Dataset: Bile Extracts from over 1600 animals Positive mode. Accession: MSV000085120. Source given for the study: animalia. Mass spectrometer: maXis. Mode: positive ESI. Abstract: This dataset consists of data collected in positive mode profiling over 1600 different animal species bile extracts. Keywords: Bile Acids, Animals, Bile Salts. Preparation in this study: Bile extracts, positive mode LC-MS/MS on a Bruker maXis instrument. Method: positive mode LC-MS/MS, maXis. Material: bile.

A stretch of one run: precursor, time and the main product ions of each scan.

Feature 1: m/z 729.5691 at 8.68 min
729.579; I=337 | 711.580; I=50 | 362.231; I=70 | 361.229; I=130 | 359.224; I=55 | 344.227; I=96 | 343.217; I=282 | 320.851; I=48 | 184.073; I=999 | 146.982; I=50

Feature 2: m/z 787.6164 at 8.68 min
787.621; I=249 | 785.625; I=51 | 785.590; I=62 | 419.272; I=240 | 378.912; I=32 | 310.924; I=41 | 200.948; I=44 | 186.077; I=31 | 185.077; I=87 | 184.073; I=999

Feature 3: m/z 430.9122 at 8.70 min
429.350; I=71 | 227.933; I=63 | 226.949; I=657 | 162.057; I=85 | 158.963; I=999 | 137.132; I=47 | 101.073; I=46

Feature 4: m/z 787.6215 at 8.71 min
787.620; I=174 | 785.608; I=64 | 420.278; I=65 | 419.276; I=250 | 310.927; I=59 | 226.956; I=41 | 200.951; I=31 | 185.073; I=93 | 184.073; I=999 | 146.985; I=35

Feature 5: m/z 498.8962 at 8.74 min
497.376; I=75 | 457.336; I=112 | 455.298; I=88 | 345.206; I=76 | 233.095; I=66 | 226.951; I=999 | 184.888; I=147 | 158.965; I=710 | 158.935; I=68 | 120.965; I=168

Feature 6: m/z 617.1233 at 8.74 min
617.117; I=999 | 615.498; I=28 | 264.272; I=15 | 225.035; I=26 | 223.064; I=20 | 216.925; I=15 | 206.895; I=16 | 164.018; I=15 | 158.964; I=15 | 124.938; I=19

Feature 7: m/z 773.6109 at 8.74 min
773.606; I=156 | 771.571; I=33 | 406.268; I=69 | 405.260; I=148 | 226.949; I=90 | 200.951; I=65 | 185.073; I=65 | 184.073; I=999 | 158.968; I=42

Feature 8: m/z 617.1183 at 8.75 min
617.120; I=999 | 357.073; I=12 | 356.066; I=16 | 302.059; I=11 | 301.063; I=21 | 300.070; I=17 | 299.067; I=22 | 227.036; I=18 | 225.064; I=14 | 225.037; I=13

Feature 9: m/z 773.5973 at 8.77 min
773.605; I=148 | 406.254; I=41 | 405.261; I=173 | 226.952; I=154 | 200.952; I=61 | 185.075; I=78 | 184.072; I=999 | 125.000; I=31

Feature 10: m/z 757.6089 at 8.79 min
697.466; I=118 | 573.476; I=137 | 551.505; I=87 | 391.240; I=119 | 389.264; I=129 | 372.256; I=100 | 371.252; I=321 | 226.949; I=107 | 184.071; I=999 | 146.981; I=357

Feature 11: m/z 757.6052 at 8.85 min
757.610; I=325 | 554.392; I=155 | 553.395; I=185 | 391.248; I=123 | 371.260; I=205 | 313.179; I=193 | 226.949; I=175 | 184.074; I=999 | 158.964; I=122 | 146.981; I=317

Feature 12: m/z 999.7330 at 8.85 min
555.392; I=114 | 554.391; I=313 | 553.388; I=999 | 315.180; I=31 | 314.183; I=97 | 313.180; I=583 | 263.197; I=37

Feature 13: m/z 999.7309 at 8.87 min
555.391; I=97 | 554.391; I=327 | 553.388; I=999 | 315.178; I=36 | 314.182; I=108 | 313.179; I=596 | 263.199; I=38

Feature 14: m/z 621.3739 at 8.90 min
558.017; I=245 | 554.392; I=325 | 553.388; I=899 | 540.012; I=673 | 477.989; I=410 | 475.993; I=143 | 314.180; I=188 | 313.179; I=999 | 226.951; I=181 | 216.926; I=136

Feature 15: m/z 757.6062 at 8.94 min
757.606; I=500 | 739.607; I=130 | 573.480; I=173 | 551.504; I=146 | 391.242; I=218 | 389.261; I=175 | 389.247; I=160 | 371.254; I=675 | 184.072; I=999 | 146.978; I=277

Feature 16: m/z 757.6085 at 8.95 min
757.605; I=460 | 391.242; I=143 | 389.264; I=170 | 373.240; I=95 | 371.251; I=461 | 359.214; I=121 | 226.951; I=138 | 216.920; I=87 | 184.073; I=999 | 146.983; I=235

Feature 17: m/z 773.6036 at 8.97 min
773.605; I=710 | 406.263; I=188 | 405.259; I=632 | 373.234; I=161 | 341.208; I=176 | 226.952; I=344 | 200.954; I=159 | 185.071; I=72 | 184.072; I=999 | 158.964; I=94

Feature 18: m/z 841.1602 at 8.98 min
841.159; I=999 | 773.606; I=90 | 430.911; I=144 | 362.929; I=145 | 347.176; I=75 | 226.950; I=588 | 200.956; I=126 | 185.076; I=62 | 184.073; I=184 | 158.965; I=123

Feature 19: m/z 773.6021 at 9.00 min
773.602; I=879 | 771.571; I=71 | 406.259; I=179 | 405.258; I=788 | 373.232; I=149 | 341.207; I=259 | 226.952; I=498 | 200.948; I=88 | 184.072; I=999 | 158.964; I=98

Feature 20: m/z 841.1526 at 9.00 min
841.151; I=999 | 773.595; I=101 | 472.194; I=111 | 430.914; I=173 | 368.890; I=110 | 362.928; I=297 | 347.180; I=119 | 226.950; I=730 | 200.951; I=267 | 184.071; I=294

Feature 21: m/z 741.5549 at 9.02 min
682.489; I=212 | 681.482; I=189 | 374.233; I=321 | 373.234; I=959 | 359.209; I=165 | 336.912; I=149 | 263.236; I=166 | 226.940; I=189 | 200.952; I=996 | 184.073; I=999

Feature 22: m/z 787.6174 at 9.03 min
787.622; I=527 | 785.605; I=142 | 784.616; I=59 | 420.278; I=103 | 419.277; I=430 | 416.277; I=76 | 405.263; I=78 | 226.954; I=69 | 185.077; I=73 | 184.073; I=999

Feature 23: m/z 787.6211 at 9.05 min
787.628; I=525 | 785.611; I=226 | 420.281; I=126 | 419.275; I=497 | 417.272; I=55 | 318.180; I=53 | 310.927; I=58 | 200.949; I=51 | 185.078; I=102 | 184.073; I=999

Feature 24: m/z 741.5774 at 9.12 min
741.580; I=648 | 599.501; I=84 | 375.246; I=103 | 374.238; I=321 | 373.234; I=999 | 373.163; I=143 | 336.928; I=119 | 226.947; I=181 | 200.952; I=354 | 184.073; I=417

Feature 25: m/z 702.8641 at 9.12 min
430.903; I=142 | 362.926; I=315 | 318.195; I=89 | 294.934; I=195 | 226.951; I=999 | 226.902; I=89 | 222.872; I=116 | 185.077; I=96 | 184.074; I=612 | 158.964; I=255

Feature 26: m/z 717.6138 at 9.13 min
370.359; I=222 | 369.352; I=853 | 310.925; I=233 | 226.953; I=274 | 184.071; I=999 | 174.955; I=199 | 164.920; I=209 | 149.134; I=200 | 147.120; I=214 | 135.114; I=250

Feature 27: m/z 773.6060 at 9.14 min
773.606; I=999 | 406.263; I=149 | 405.263; I=626 | 374.239; I=44 | 373.234; I=250 | 342.214; I=55 | 341.210; I=306 | 226.951; I=107 | 200.951; I=46 | 184.074; I=197

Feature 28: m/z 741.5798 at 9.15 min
741.578; I=390 | 681.474; I=54 | 374.237; I=143 | 373.232; I=999 | 372.247; I=60 | 336.924; I=95 | 226.949; I=55 | 200.951; I=293 | 184.074; I=118 | 146.976; I=74

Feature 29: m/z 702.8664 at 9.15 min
700.570; I=112 | 432.882; I=75 | 430.916; I=188 | 362.924; I=300 | 294.929; I=88 | 257.222; I=79 | 227.949; I=118 | 226.951; I=999 | 184.071; I=494 | 158.967; I=104

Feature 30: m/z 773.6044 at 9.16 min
773.607; I=999 | 406.264; I=108 | 405.259; I=573 | 405.185; I=52 | 374.239; I=61 | 373.231; I=178 | 342.208; I=93 | 341.207; I=357 | 226.951; I=99 | 184.074; I=47

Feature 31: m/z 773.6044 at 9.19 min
773.605; I=999 | 771.601; I=28 | 407.260; I=20 | 406.263; I=118 | 405.260; I=476 | 387.248; I=25 | 374.238; I=40 | 373.233; I=176 | 342.213; I=62 | 341.207; I=317

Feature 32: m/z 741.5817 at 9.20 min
741.578; I=520 | 375.226; I=33 | 374.237; I=207 | 373.233; I=999 | 373.138; I=41 | 372.245; I=84 | 359.226; I=31 | 343.226; I=35 | 158.966; I=33

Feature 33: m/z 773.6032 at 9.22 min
773.604; I=999 | 771.588; I=18 | 407.272; I=17 | 406.263; I=112 | 405.259; I=447 | 374.235; I=41 | 373.233; I=174 | 342.210; I=73 | 341.206; I=310 | 184.075; I=16

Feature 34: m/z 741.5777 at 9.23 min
741.574; I=499 | 739.582; I=50 | 375.242; I=48 | 374.239; I=217 | 373.234; I=999 | 372.252; I=38 | 359.213; I=42 | 343.205; I=49 | 226.948; I=37 | 200.957; I=47

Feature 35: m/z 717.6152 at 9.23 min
717.610; I=157 | 497.266; I=318 | 370.347; I=207 | 369.347; I=999 | 184.070; I=190 | 175.149; I=180 | 161.131; I=292 | 149.132; I=242 | 147.118; I=168 | 135.115; I=137

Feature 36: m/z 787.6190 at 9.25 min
787.617; I=999 | 785.605; I=403 | 687.529; I=82 | 420.277; I=208 | 419.276; I=680 | 405.259; I=169 | 341.199; I=88 | 319.183; I=134 | 318.185; I=113 | 184.072; I=112

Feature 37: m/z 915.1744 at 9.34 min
915.181; I=999 | 912.658; I=61 | 911.813; I=63 | 911.666; I=65 | 742.581; I=246 | 741.562; I=180 | 341.206; I=93 | 226.952; I=166 | 216.920; I=64 | 200.951; I=107

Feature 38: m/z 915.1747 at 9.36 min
915.166; I=999 | 911.654; I=62 | 844.530; I=63 | 743.560; I=63 | 742.576; I=187 | 741.570; I=254 | 420.993; I=72 | 341.197; I=110 | 226.947; I=101 | 200.949; I=146

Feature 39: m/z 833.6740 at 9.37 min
687.565; I=197 | 370.351; I=201 | 369.352; I=700 | 226.953; I=999 | 218.912; I=166 | 216.920; I=186 | 175.148; I=208 | 158.963; I=384 | 149.130; I=178 | 147.121; I=160

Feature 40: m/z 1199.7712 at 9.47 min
1199.772; I=999 | 1197.763; I=40 | 650.737; I=13 | 472.865; I=13 | 355.066; I=19 | 294.937; I=17 | 226.951; I=42 | 219.159; I=18 | 184.072; I=13 | 158.963; I=14

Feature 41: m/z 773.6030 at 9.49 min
773.602; I=999 | 741.572; I=14 | 407.266; I=13 | 406.261; I=99 | 405.259; I=389 | 374.237; I=35 | 373.232; I=153 | 342.208; I=54 | 341.206; I=276

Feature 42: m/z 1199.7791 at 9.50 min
1199.775; I=999 | 1197.752; I=64 | 773.569; I=46 | 624.838; I=48 | 472.914; I=44 | 362.921; I=97 | 336.913; I=51 | 240.089; I=44 | 226.952; I=146 | 226.882; I=49

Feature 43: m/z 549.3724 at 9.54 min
549.376; I=825 | 547.457; I=739 | 313.189; I=617 | 299.342; I=842 | 280.910; I=773 | 270.970; I=625 | 226.950; I=921 | 216.915; I=791 | 158.963; I=999 | 150.997; I=652

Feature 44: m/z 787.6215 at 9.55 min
787.622; I=999 | 785.606; I=580 | 419.279; I=617 | 406.265; I=184 | 405.254; I=275 | 341.205; I=202 | 319.187; I=181 | 318.182; I=158 | 226.954; I=153 | 184.076; I=521

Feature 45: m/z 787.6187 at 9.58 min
787.616; I=999 | 785.597; I=721 | 420.279; I=149 | 419.276; I=612 | 406.249; I=150 | 405.260; I=528 | 341.209; I=211 | 319.189; I=140 | 226.950; I=194 | 184.073; I=651

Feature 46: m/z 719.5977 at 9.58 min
370.349; I=339 | 369.350; I=999 | 226.946; I=202 | 200.946; I=201 | 184.072; I=295 | 175.150; I=228 | 161.134; I=411 | 149.134; I=247 | 147.115; I=331 | 135.119; I=387

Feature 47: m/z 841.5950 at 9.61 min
775.609; I=128 | 774.615; I=448 | 773.611; I=852 | 430.923; I=128 | 405.265; I=295 | 362.930; I=178 | 336.928; I=130 | 226.951; I=999 | 200.952; I=237 | 158.965; I=283

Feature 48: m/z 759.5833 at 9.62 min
759.594; I=673 | 757.607; I=641 | 391.244; I=442 | 389.251; I=211 | 372.261; I=223 | 371.251; I=670 | 355.072; I=231 | 226.951; I=811 | 216.924; I=463 | 184.074; I=999

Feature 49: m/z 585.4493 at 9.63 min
585.449; I=999 | 529.373; I=92 | 250.238; I=72 | 244.978; I=64 | 226.953; I=92 | 216.934; I=104 | 200.952; I=44 | 192.926; I=45 | 178.050; I=44 | 158.975; I=73

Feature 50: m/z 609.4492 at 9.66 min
609.452; I=266 | 343.180; I=45 | 342.210; I=182 | 341.211; I=943 | 336.926; I=101 | 291.224; I=70 | 270.986; I=55 | 226.937; I=104 | 200.950; I=999 | 135.002; I=130

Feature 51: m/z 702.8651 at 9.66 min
700.583; I=45 | 430.915; I=48 | 381.345; I=64 | 369.340; I=52 | 362.923; I=83 | 294.936; I=92 | 227.946; I=70 | 226.949; I=999 | 184.073; I=150 | 158.964; I=335

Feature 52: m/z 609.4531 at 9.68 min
609.452; I=197 | 343.204; I=72 | 342.211; I=153 | 341.210; I=595 | 341.140; I=67 | 291.228; I=74 | 270.978; I=85 | 200.952; I=999 | 158.969; I=79 | 135.001; I=81

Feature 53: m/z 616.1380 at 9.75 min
616.137; I=999 | 614.475; I=240 | 613.477; I=421 | 358.062; I=66 | 357.066; I=103 | 301.056; I=112 | 287.008; I=63 | 241.088; I=63 | 240.090; I=61 | 239.095; I=84

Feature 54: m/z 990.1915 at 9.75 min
990.200; I=999 | 472.907; I=81 | 447.901; I=86 | 446.896; I=87 | 336.918; I=83 | 310.919; I=70 | 294.928; I=73 | 226.953; I=472 | 216.922; I=103 | 200.955; I=65

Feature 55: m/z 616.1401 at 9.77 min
616.142; I=999 | 614.482; I=388 | 614.366; I=70 | 613.476; I=714 | 358.065; I=113 | 357.063; I=139 | 300.062; I=76 | 299.059; I=71 | 239.097; I=82 | 167.053; I=80

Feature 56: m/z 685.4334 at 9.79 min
685.435; I=999 | 685.241; I=20

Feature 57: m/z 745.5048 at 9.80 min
742.559; I=145 | 686.438; I=191 | 686.392; I=90 | 685.430; I=316 | 373.229; I=94 | 343.223; I=330 | 336.922; I=201 | 226.951; I=90 | 200.952; I=999 | 184.071; I=197

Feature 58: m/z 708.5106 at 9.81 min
664.445; I=125 | 663.452; I=421 | 608.392; I=277 | 607.394; I=719 | 552.330; I=299 | 551.327; I=918 | 496.266; I=283 | 495.268; I=999 | 439.201; I=138 | 200.957; I=166

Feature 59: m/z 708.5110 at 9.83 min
664.433; I=161 | 663.459; I=377 | 608.395; I=282 | 607.393; I=649 | 552.333; I=256 | 551.326; I=872 | 496.261; I=195 | 495.268; I=999 | 439.205; I=168 | 200.955; I=300

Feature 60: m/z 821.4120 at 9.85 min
819.633; I=49 | 755.614; I=56 | 687.446; I=86 | 686.438; I=367 | 685.433; I=999 | 369.342; I=79 | 226.953; I=139 | 216.925; I=53 | 161.132; I=46 | 158.966; I=69

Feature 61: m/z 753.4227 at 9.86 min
687.461; I=95 | 686.439; I=565 | 685.439; I=999 | 616.497; I=88 | 615.498; I=183 | 495.262; I=77 | 371.229; I=104 | 226.954; I=135 | 184.077; I=97 | 158.966; I=117

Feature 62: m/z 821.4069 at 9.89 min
687.446; I=82 | 686.440; I=450 | 686.383; I=116 | 685.422; I=999 | 369.353; I=94 | 369.328; I=97 | 352.901; I=83 | 226.956; I=342 | 216.913; I=127 | 200.951; I=91

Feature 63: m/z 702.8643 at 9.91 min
699.599; I=30 | 362.928; I=65 | 294.944; I=86 | 227.957; I=42 | 226.950; I=999 | 200.954; I=38 | 184.074; I=141 | 161.016; I=31 | 158.962; I=228 | 135.008; I=32

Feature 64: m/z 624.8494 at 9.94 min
623.039; I=164 | 622.031; I=999 | 621.923; I=58 | 540.004; I=163 | 539.964; I=55 | 477.993; I=98 | 393.963; I=64 | 226.952; I=338 | 216.922; I=132 | 158.962; I=187

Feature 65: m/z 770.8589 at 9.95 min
406.270; I=151 | 405.257; I=999 | 374.231; I=70 | 373.229; I=349 | 369.340; I=122 | 362.927; I=143 | 342.210; I=103 | 341.208; I=719 | 226.951; I=588 | 158.964; I=99

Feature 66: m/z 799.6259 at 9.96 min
799.628; I=999 | 797.633; I=147 | 434.304; I=187 | 433.289; I=435 | 369.358; I=183 | 369.238; I=361 | 362.931; I=147 | 226.954; I=329 | 200.949; I=147 | 158.962; I=188

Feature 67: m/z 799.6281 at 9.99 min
799.627; I=999 | 688.569; I=74 | 433.289; I=519 | 401.267; I=184 | 370.233; I=125 | 369.354; I=189 | 369.239; I=277 | 226.948; I=337 | 200.956; I=77 | 158.965; I=112

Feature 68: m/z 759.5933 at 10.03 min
759.591; I=818 | 757.593; I=542 | 391.245; I=500 | 371.260; I=657 | 360.215; I=233 | 359.213; I=936 | 352.893; I=233 | 226.950; I=999 | 216.919; I=363 | 184.074; I=606

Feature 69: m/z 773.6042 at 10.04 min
773.604; I=999 | 771.605; I=38 | 406.266; I=90 | 405.259; I=487 | 374.234; I=49 | 373.234; I=174 | 342.206; I=50 | 341.207; I=323 | 226.950; I=232 | 158.964; I=53

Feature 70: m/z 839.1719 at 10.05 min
839.174; I=999 | 773.598; I=48 | 430.901; I=74 | 372.109; I=26 | 362.925; I=130 | 357.066; I=26 | 356.071; I=27 | 355.065; I=26 | 226.951; I=435 | 158.961; I=36

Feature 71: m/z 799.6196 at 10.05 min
799.622; I=999 | 434.290; I=109 | 433.291; I=384 | 433.215; I=60 | 401.268; I=170 | 370.245; I=87 | 369.235; I=533 | 362.924; I=55 | 226.950; I=224 | 158.959; I=77

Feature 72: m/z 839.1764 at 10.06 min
839.176; I=999 | 836.635; I=35 | 773.605; I=58 | 430.915; I=138 | 362.928; I=102 | 356.061; I=30 | 294.925; I=34 | 226.950; I=490 | 223.061; I=27 | 158.963; I=45

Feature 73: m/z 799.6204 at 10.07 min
799.617; I=999 | 435.278; I=36 | 434.297; I=91 | 433.290; I=505 | 402.267; I=74 | 401.264; I=151 | 370.239; I=125 | 369.350; I=41 | 369.240; I=371 | 226.952; I=133

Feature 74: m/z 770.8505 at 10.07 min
430.916; I=85 | 406.262; I=188 | 405.256; I=999 | 373.232; I=337 | 369.352; I=193 | 362.921; I=145 | 341.207; I=634 | 294.940; I=72 | 226.952; I=962 | 158.964; I=273

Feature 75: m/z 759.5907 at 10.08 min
759.579; I=999 | 757.590; I=290 | 391.239; I=298 | 371.252; I=350 | 360.213; I=181 | 359.214; I=911 | 226.948; I=565 | 216.923; I=379 | 200.952; I=148 | 184.073; I=278

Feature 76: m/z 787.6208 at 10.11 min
787.616; I=999 | 785.591; I=374 | 419.276; I=679 | 418.268; I=171 | 417.262; I=254 | 405.259; I=553 | 385.226; I=160 | 318.176; I=147 | 226.951; I=330 | 184.072; I=339

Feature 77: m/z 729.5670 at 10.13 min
729.568; I=825 | 727.564; I=531 | 727.420; I=54 | 687.440; I=57 | 686.430; I=280 | 685.436; I=416 | 361.221; I=59 | 360.222; I=214 | 359.218; I=999 | 343.226; I=50

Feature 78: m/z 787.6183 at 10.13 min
787.620; I=999 | 785.609; I=448 | 420.277; I=151 | 419.272; I=316 | 417.267; I=134 | 406.259; I=164 | 405.255; I=453 | 318.181; I=157 | 226.952; I=383 | 184.072; I=504

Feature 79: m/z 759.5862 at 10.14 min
759.586; I=477 | 757.616; I=378 | 756.572; I=109 | 391.248; I=289 | 371.241; I=231 | 360.216; I=240 | 359.219; I=999 | 226.953; I=435 | 216.922; I=115 | 184.074; I=467

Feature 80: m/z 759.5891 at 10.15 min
759.590; I=704 | 757.612; I=204 | 420.879; I=126 | 391.233; I=216 | 371.256; I=273 | 360.219; I=145 | 359.216; I=999 | 226.952; I=623 | 216.924; I=277 | 184.071; I=312

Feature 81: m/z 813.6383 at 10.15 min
813.635; I=999 | 433.291; I=594 | 404.910; I=136 | 369.238; I=498 | 369.190; I=138 | 336.928; I=256 | 270.971; I=219 | 226.951; I=285 | 200.949; I=438 | 184.075; I=159

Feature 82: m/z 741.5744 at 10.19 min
741.579; I=999 | 739.565; I=204 | 375.253; I=326 | 373.228; I=455 | 361.246; I=228 | 359.219; I=230 | 343.224; I=813 | 336.922; I=191 | 226.958; I=192 | 200.952; I=567

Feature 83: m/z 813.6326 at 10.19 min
813.630; I=999 | 434.294; I=135 | 433.294; I=407 | 401.259; I=224 | 370.241; I=197 | 369.237; I=375 | 336.922; I=146 | 264.265; I=128 | 226.950; I=136 | 200.951; I=407

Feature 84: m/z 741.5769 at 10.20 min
741.575; I=953 | 375.246; I=389 | 374.232; I=139 | 373.230; I=538 | 361.231; I=127 | 359.212; I=157 | 343.221; I=999 | 336.929; I=199 | 200.951; I=603 | 184.070; I=132

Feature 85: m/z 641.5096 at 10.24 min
641.511; I=999 | 639.544; I=26 | 639.334; I=24 | 638.543; I=35 | 257.029; I=24 | 244.995; I=22 | 226.950; I=71 | 200.950; I=128 | 175.980; I=24 | 158.959; I=31

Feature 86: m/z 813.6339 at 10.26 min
813.633; I=999 | 434.294; I=160 | 433.289; I=459 | 401.259; I=177 | 370.247; I=104 | 369.237; I=327 | 336.922; I=99 | 226.945; I=101 | 200.950; I=175 | 184.073; I=69

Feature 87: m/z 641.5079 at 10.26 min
641.507; I=999 | 639.568; I=23 | 516.381; I=20 | 515.379; I=24 | 515.348; I=18 | 243.946; I=27 | 226.953; I=53 | 200.950; I=48 | 175.019; I=24 | 157.067; I=27

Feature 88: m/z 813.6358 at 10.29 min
813.641; I=999 | 434.292; I=107 | 433.289; I=446 | 401.260; I=140 | 370.250; I=95 | 369.240; I=329 | 336.925; I=64 | 270.975; I=91 | 226.955; I=54 | 200.948; I=123

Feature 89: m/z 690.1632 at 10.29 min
690.159; I=999 | 687.462; I=184 | 687.423; I=237 | 686.532; I=152 | 686.448; I=267 | 369.349; I=165 | 361.027; I=238 | 226.952; I=436 | 216.920; I=282 | 158.963; I=164

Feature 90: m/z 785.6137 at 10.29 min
785.608; I=999 | 420.277; I=155 | 419.274; I=387 | 418.265; I=345 | 417.257; I=773 | 405.258; I=207 | 387.258; I=252 | 226.950; I=464 | 200.948; I=207 | 184.074; I=793

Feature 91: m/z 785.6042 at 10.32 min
785.608; I=999 | 419.271; I=403 | 418.266; I=105 | 417.255; I=859 | 405.260; I=153 | 405.237; I=94 | 387.240; I=156 | 310.920; I=105 | 226.952; I=442 | 184.071; I=504

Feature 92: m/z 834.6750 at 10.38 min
834.680; I=144 | 832.656; I=108 | 832.533; I=88 | 831.649; I=102 | 464.158; I=105 | 430.913; I=221 | 369.363; I=92 | 362.925; I=136 | 336.923; I=98 | 226.951; I=999

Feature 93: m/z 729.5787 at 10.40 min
729.578; I=570 | 727.566; I=544 | 711.545; I=136 | 686.436; I=80 | 685.440; I=151 | 361.235; I=397 | 360.221; I=215 | 359.216; I=999 | 344.223; I=113 | 343.218; I=356

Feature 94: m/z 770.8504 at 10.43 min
430.911; I=57 | 406.259; I=91 | 405.259; I=584 | 373.230; I=171 | 369.343; I=73 | 362.924; I=149 | 341.204; I=319 | 294.935; I=93 | 226.950; I=999 | 158.964; I=190

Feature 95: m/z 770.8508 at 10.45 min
406.253; I=100 | 405.258; I=721 | 373.233; I=214 | 369.345; I=65 | 362.925; I=145 | 342.207; I=73 | 341.208; I=314 | 294.938; I=92 | 226.949; I=999 | 158.962; I=129

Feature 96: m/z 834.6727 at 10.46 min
834.681; I=963 | 832.658; I=221 | 831.658; I=202 | 831.613; I=160 | 464.173; I=107 | 463.299; I=123 | 430.909; I=184 | 362.923; I=370 | 226.946; I=999 | 158.962; I=130

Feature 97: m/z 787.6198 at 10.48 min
787.618; I=875 | 785.599; I=999 | 785.501; I=201 | 420.277; I=173 | 419.278; I=350 | 418.258; I=250 | 417.259; I=806 | 387.246; I=351 | 226.950; I=155 | 184.074; I=452

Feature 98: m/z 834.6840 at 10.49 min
834.680; I=983 | 832.645; I=220 | 831.656; I=240 | 464.174; I=222 | 463.302; I=106 | 430.917; I=172 | 362.921; I=245 | 294.937; I=124 | 226.952; I=999 | 158.961; I=169

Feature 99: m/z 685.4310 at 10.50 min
685.435; I=999 | 683.623; I=157 | 683.549; I=128 | 369.351; I=328 | 226.954; I=139 | 226.921; I=95 | 216.923; I=81 | 203.177; I=120 | 165.166; I=101 | 147.113; I=169

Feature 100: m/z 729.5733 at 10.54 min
729.576; I=840 | 727.561; I=351 | 712.561; I=160 | 711.565; I=186 | 685.441; I=132 | 361.235; I=366 | 360.219; I=113 | 359.216; I=728 | 344.221; I=186 | 343.220; I=999

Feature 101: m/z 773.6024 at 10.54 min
773.601; I=999 | 771.604; I=68 | 406.256; I=104 | 405.258; I=523 | 373.229; I=173 | 362.928; I=64 | 342.209; I=60 | 341.204; I=332 | 226.948; I=558 | 158.963; I=72

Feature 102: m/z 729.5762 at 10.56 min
729.580; I=999 | 727.572; I=312 | 712.577; I=154 | 711.558; I=251 | 686.437; I=206 | 361.233; I=506 | 360.225; I=215 | 359.214; I=798 | 344.227; I=236 | 343.222; I=984

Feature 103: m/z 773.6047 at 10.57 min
773.604; I=999 | 406.261; I=160 | 405.259; I=564 | 405.194; I=70 | 373.232; I=192 | 362.920; I=66 | 341.207; I=376 | 294.932; I=74 | 226.950; I=545 | 158.966; I=88

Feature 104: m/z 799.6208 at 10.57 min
799.618; I=999 | 729.579; I=394 | 729.513; I=165 | 433.290; I=417 | 401.259; I=166 | 369.241; I=214 | 343.221; I=181 | 226.951; I=572 | 200.954; I=189 | 158.964; I=224

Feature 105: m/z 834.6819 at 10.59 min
834.675; I=143 | 832.642; I=169 | 832.510; I=101 | 831.637; I=152 | 464.160; I=115 | 430.898; I=106 | 362.920; I=251 | 226.948; I=999 | 196.165; I=136 | 158.962; I=134

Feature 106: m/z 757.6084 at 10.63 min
757.611; I=999 | 755.590; I=421 | 391.247; I=270 | 389.265; I=580 | 373.232; I=323 | 371.253; I=634 | 359.218; I=364 | 226.950; I=623 | 216.921; I=377 | 184.072; I=419

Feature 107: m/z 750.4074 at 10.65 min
750.415; I=136 | 713.381; I=138 | 712.395; I=261 | 712.324; I=146 | 711.386; I=702 | 711.319; I=225 | 710.385; I=496 | 710.327; I=187 | 709.384; I=999 | 216.921; I=223

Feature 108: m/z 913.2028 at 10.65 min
913.201; I=999 | 742.579; I=94 | 741.560; I=139 | 357.053; I=73 | 355.070; I=114 | 336.927; I=67 | 270.982; I=117 | 226.952; I=225 | 216.924; I=55 | 158.966; I=84

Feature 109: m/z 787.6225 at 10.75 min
787.621; I=999 | 785.603; I=237 | 420.278; I=168 | 419.280; I=555 | 418.272; I=94 | 417.260; I=255 | 405.262; I=195 | 387.249; I=125 | 369.240; I=162 | 184.074; I=103

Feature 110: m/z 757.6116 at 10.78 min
755.587; I=324 | 740.594; I=182 | 739.580; I=250 | 389.268; I=512 | 372.257; I=266 | 371.254; I=999 | 359.225; I=182 | 226.951; I=285 | 216.926; I=185 | 146.983; I=193

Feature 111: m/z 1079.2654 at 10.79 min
1079.268; I=960 | 1077.273; I=999 | 1077.119; I=82 | 1077.042; I=72 | 807.632; I=75 | 362.918; I=115 | 226.949; I=387 | 226.916; I=159 | 216.920; I=115 | 158.966; I=166

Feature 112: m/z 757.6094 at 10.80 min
757.607; I=999 | 755.609; I=230 | 740.607; I=188 | 739.594; I=221 | 390.268; I=184 | 389.258; I=302 | 372.248; I=164 | 371.254; I=979 | 226.950; I=210 | 184.071; I=205

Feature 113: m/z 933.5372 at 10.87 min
868.679; I=48 | 730.588; I=117 | 730.521; I=65 | 729.567; I=113 | 498.872; I=49 | 458.963; I=46 | 227.947; I=97 | 226.953; I=999 | 162.051; I=45 | 158.965; I=513

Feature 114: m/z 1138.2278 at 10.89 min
1138.239; I=434 | 702.869; I=73 | 498.901; I=80 | 430.912; I=227 | 362.937; I=226 | 362.910; I=183 | 294.934; I=118 | 227.954; I=70 | 226.951; I=999 | 158.968; I=129

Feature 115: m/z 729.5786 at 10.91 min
729.575; I=517 | 727.563; I=608 | 727.488; I=481 | 711.562; I=54 | 362.231; I=37 | 361.232; I=159 | 360.222; I=227 | 359.218; I=999 | 344.225; I=88 | 343.222; I=358

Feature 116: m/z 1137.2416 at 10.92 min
1137.228; I=288 | 566.876; I=63 | 430.912; I=181 | 362.928; I=213 | 362.907; I=171 | 294.929; I=242 | 270.978; I=70 | 226.952; I=999 | 226.907; I=63 | 158.965; I=74

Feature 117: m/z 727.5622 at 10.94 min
727.562; I=630 | 711.558; I=47 | 686.437; I=32 | 685.435; I=53 | 361.232; I=93 | 360.219; I=205 | 359.218; I=999 | 344.223; I=41 | 343.221; I=208

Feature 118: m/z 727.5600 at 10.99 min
727.563; I=453 | 711.557; I=34 | 686.425; I=37 | 685.436; I=75 | 361.231; I=70 | 360.222; I=181 | 359.218; I=999 | 343.223; I=122
